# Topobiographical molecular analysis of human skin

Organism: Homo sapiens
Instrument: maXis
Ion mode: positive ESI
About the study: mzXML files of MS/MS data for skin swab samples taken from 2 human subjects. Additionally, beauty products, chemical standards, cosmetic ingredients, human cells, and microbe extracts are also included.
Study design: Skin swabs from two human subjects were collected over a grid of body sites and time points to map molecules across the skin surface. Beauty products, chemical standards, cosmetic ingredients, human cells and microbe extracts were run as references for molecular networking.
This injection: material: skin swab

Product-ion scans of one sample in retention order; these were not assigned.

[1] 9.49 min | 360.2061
# over 20%
105.0334 / 163.0753
# 5 to 20%
164.0778
# up to 5%
106.0366 / 165.0820

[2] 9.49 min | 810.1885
# over 20%
115.1104 / 117.0915 / 173.1508 / 174.1597 / 175.1304 / 231.1942 / 283.2629 / 284.2629 / 365.1388 / 405.3186 / 801.6027 / 805.4974 / 808.6795
# 5 to 20%
175.1557 / 291.2164 / 308.2654 / 360.2472 / 366.2912 / 369.2583 / 785.6169 / 801.1100 / 807.5418

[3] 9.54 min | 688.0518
# over 20%
115.1126 / 117.0913 / 173.1549 / 175.1333 / 231.1935 / 233.1745 / 243.1774 / 269.7209 / 272.1967 / 289.2349 / 291.2160 / 298.7395 / 347.2862 / 685.0172 / 685.5180 / 686.0280 / 686.5173
# 5 to 20%
174.1579 / 232.1985 / 301.7131 / 327.7616 / 538.4191

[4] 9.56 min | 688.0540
# over 20%
173.1541 / 231.1975 / 233.1728 / 269.7200 / 685.0195 / 685.5178 / 686.0167 / 686.5120
# 5 to 20%
115.1119 / 117.0930 / 175.1339 / 241.2007 / 243.1754 / 250.1988 / 272.1982 / 289.2408 / 298.7414 / 299.2450 / 301.2224 / 347.2772 / 357.2831 / 686.1370

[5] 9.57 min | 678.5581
# over 20%
337.1039 / 365.1362
# 5 to 20%
338.1091 / 366.1395
# up to 5%
115.1124 / 117.0940 / 173.1511 / 231.1969 / 243.0962 / 269.2436 / 283.2653 / 284.2588 / 289.2482 / 339.1100 / 367.1373 / 368.1453 / 675.5140 / 676.1753 / 676.6061 / 678.5653

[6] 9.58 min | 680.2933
# over 20%
337.1044 / 365.1360 / 366.1380
# 5 to 20%
173.1520 / 338.1091 / 678.5028
# up to 5%
176.1395 / 215.1491 / 231.1937 / 233.1732 / 251.1856 / 283.2613 / 289.2372 / 298.7386 / 299.7451 / 339.1063 / 367.1398 / 429.2913 / 440.2054 / 501.8863 / 663.4538 / 677.5166

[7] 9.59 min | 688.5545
# over 20%
115.1110 / 117.0898 / 173.1530 / 175.1333 / 214.1537 / 231.1938 / 233.1740 / 269.7223 / 298.7405 / 685.0223 / 685.5198 / 686.0204 / 686.5142
# 5 to 20%
174.1555 / 185.1315 / 243.1770 / 270.2177 / 301.2125 / 336.7596 / 365.1328 / 365.2779 / 405.3165

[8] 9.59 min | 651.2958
# over 20%
337.1028 / 338.1070
# 5 to 20%
255.2330 / 339.1122 / 649.4508 / 649.5641
# up to 5%
79.0687 / 151.1132 / 153.1270 / 216.1052 / 256.2274 / 262.1342 / 265.2367 / 307.1449 / 307.2205 / 323.2846 / 341.1227 / 345.2515 / 377.2196 / 398.8837 / 616.3851 / 648.9378

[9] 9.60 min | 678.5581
# over 20%
337.1041 / 365.1364 / 366.1404
# 5 to 20%
338.1073 / 367.1400
# up to 5%
115.0716 / 117.0917 / 173.1519 / 175.1358 / 231.1948 / 233.1775 / 255.2351 / 283.2630 / 291.2109 / 339.1101 / 365.1906 / 387.2557 / 675.4980 / 675.9881 / 676.4757 / 676.6006 / 676.9800

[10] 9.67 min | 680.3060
# over 20%
337.1053 / 365.1371
# 5 to 20%
338.1079 / 366.1412
# up to 5%
283.2643 / 339.1081 / 367.1410 / 677.5637

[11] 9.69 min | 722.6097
# over 20%
115.1145 / 117.0911 / 173.1537 / 175.1315 / 207.1388 / 231.1946 / 233.1732 / 239.1506 / 270.2259 / 283.2606 / 309.2754 / 337.1092 / 365.1363 / 379.1770 / 381.1104 / 382.1127 / 714.0292 / 714.5345 / 716.5141 / 719.8782 / 720.5466 / 720.6342

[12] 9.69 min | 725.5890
# over 20%
722.5527 / 723.0527 / 723.5587
# 5 to 20%
115.1127 / 117.0923 / 173.1536 / 174.1549 / 231.1980 / 337.1137 / 365.1335 / 382.1116 / 679.4523 / 714.0410 / 714.5386 / 721.6572 / 722.3190 / 722.8569 / 724.0465
# up to 5%
108.0877 / 307.1446 / 369.0595 / 721.5320

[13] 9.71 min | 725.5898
# over 20%
173.1530 / 722.5513 / 723.0552 / 723.5560
# 5 to 20%
115.1107 / 117.0909 / 214.1603 / 231.1950 / 233.1767 / 381.1100 / 724.0561
# up to 5%
174.1586 / 176.1332 / 269.7231 / 298.7339 / 327.7590 / 371.2382 / 641.4475 / 714.5379 / 715.0447 / 721.5280 / 722.3275

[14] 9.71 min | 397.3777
# over 20%
107.9677 / 124.1172 / 131.0854 / 133.0799 / 142.0806 / 143.0135 / 195.1210 / 196.1250 / 243.2072 / 243.9418 / 263.1170 / 337.0989 / 354.9346 / 378.3327 / 395.3023 / 395.3770

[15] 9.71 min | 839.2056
# over 20%
115.1105 / 117.0895 / 123.1158 / 145.1015 / 159.1363 / 173.1562 / 174.1598 / 176.1411 / 201.1236 / 232.1762 / 269.2471 / 309.2716 / 366.1389 / 515.3738 / 524.3766 / 539.8918 / 603.4230 / 680.6311 / 745.5130 / 795.5596 / 835.5694 / 837.6158

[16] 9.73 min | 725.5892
# over 20%
722.5517 / 723.0536 / 723.5581
# 5 to 20%
115.1117 / 117.0901 / 173.1537 / 231.1951 / 381.1070 / 714.0424 / 714.5428 / 715.0427 / 724.0540
# up to 5%
157.1251 / 174.1553 / 175.1313 / 233.1745 / 289.2382 / 327.7585 / 337.1021 / 365.1296 / 371.2446 / 385.7974

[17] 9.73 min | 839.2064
# over 20%
115.0780 / 115.1101 / 117.0887 / 173.1495 / 228.2215 / 231.1965 / 233.1785 / 234.1756 / 247.0139 / 251.1936 / 283.2618 / 290.2331 / 312.3083 / 336.8508 / 397.2486 / 463.3703 / 677.4866 / 712.5114 / 737.5000 / 836.5026 / 836.6088 / 837.6182

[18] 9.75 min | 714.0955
# over 20%
81.0719 / 115.0780 / 115.1121 / 117.0916 / 123.9510 / 173.1530 / 231.1944 / 231.2197 / 289.2367 / 359.8054 / 363.2606 / 367.1418 / 373.2373 / 394.8120 / 405.3261 / 524.3914 / 681.4867 / 695.4412 / 711.0065 / 711.5398 / 712.0212 / 712.4963

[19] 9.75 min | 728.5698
# over 20%
725.0292 / 725.5303 / 726.0330 / 726.5331
# 5 to 20%
115.1119 / 173.1530 / 727.0291
# up to 5%
231.1909 / 233.1768 / 243.1783 / 249.1965 / 272.1989 / 309.2757 / 337.1035 / 365.1327 / 429.2791 / 430.2879 / 487.3211 / 716.5118 / 717.5150 / 724.5610 / 725.1750

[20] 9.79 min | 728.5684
# over 20%
725.0305 / 725.5314 / 726.0333
# 5 to 20%
173.1526 / 716.5124 / 726.5311 / 727.0309
# up to 5%
115.1121 / 117.0952 / 214.1539 / 231.1921 / 233.1713 / 243.1760 / 272.1942 / 337.1076 / 369.2619 / 503.3664 / 561.3863 / 601.4332 / 660.4946 / 717.5144 / 724.5421

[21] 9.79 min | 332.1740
# over 20%
105.0328 / 149.0592
# 5 to 20%
150.0625
# up to 5%
104.9277 / 105.0011 / 106.0367 / 107.9656 / 129.9973 / 176.9548 / 200.8671 / 265.9626 / 296.1841

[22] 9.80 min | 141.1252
# over 20%
112.0863
# 5 to 20%
98.0712 / 102.9878 / 113.0892 / 125.9803

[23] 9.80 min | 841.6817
# over 20%
838.6334 / 839.1352 / 839.6321 / 840.1390
# 5 to 20%
117.0901 / 173.1514 / 174.1599 / 214.1516 / 231.1939 / 298.7383 / 311.3045 / 409.3875 / 505.4116 / 522.4664 / 540.8996 / 618.6534 / 659.4800 / 706.5331 / 727.5103 / 838.8664 / 839.3668 / 839.7274

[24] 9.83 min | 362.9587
# over 20%
105.0334 / 163.0755 / 164.0787
# 5 to 20%
226.9513 / 343.1544 / 344.1483
# up to 5%
106.0365 / 129.9928 / 165.0852 / 208.9177 / 284.2891 / 327.7794 / 336.2454 / 345.1605 / 347.3086 / 360.1752 / 361.1672 / 361.2490

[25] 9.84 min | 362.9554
# over 20%
105.0331 / 163.0749 / 164.0783
# 5 to 20%
106.0366 / 158.9631 / 165.0836 / 243.1032 / 339.2527
# up to 5%
105.0683 / 149.0970 / 226.9586 / 259.1556 / 316.1854 / 361.1495

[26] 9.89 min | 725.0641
# over 20%
722.5526 / 723.0541 / 723.5537
# 5 to 20%
115.1122 / 117.0925 / 173.1530 / 174.1558 / 231.1926 / 233.1722 / 337.1043 / 381.1121 / 714.0400
# up to 5%
116.1170 / 175.1360 / 226.9488 / 232.2003 / 272.1982 / 330.2353 / 382.1149 / 387.2689 / 676.4775 / 714.5410

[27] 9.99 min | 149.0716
# over 20%
105.0331 / 130.9660 / 132.0021
# 5 to 20%
107.0730 / 112.9541 / 113.9654 / 124.0375 / 128.0147 / 128.9499 / 131.9770 / 132.9678 / 133.9601 / 135.9464 / 141.9479 / 142.0261

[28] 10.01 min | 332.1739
# over 20%
105.0337 / 149.0591
# 5 to 20%
150.0631 / 253.0163
# up to 5%
106.0378 / 113.9611 / 124.1216 / 149.0144 / 172.9758 / 196.0219 / 203.9019 / 241.0478 / 267.9148 / 268.8366 / 271.9030 / 308.8536 / 308.8921 / 313.2085 / 314.3566 / 323.2346

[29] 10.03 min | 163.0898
# over 20%
105.0412 / 163.0883
# 5 to 20%
98.9762 / 101.9588 / 106.0463 / 125.9815 / 139.9932 / 152.0514
# up to 5%
91.9623 / 97.9995 / 100.9362 / 100.9782 / 104.8955 / 104.9138 / 121.9812 / 122.0251 / 128.9761 / 135.9574 / 138.0448 / 140.9970 / 141.9925 / 142.9817
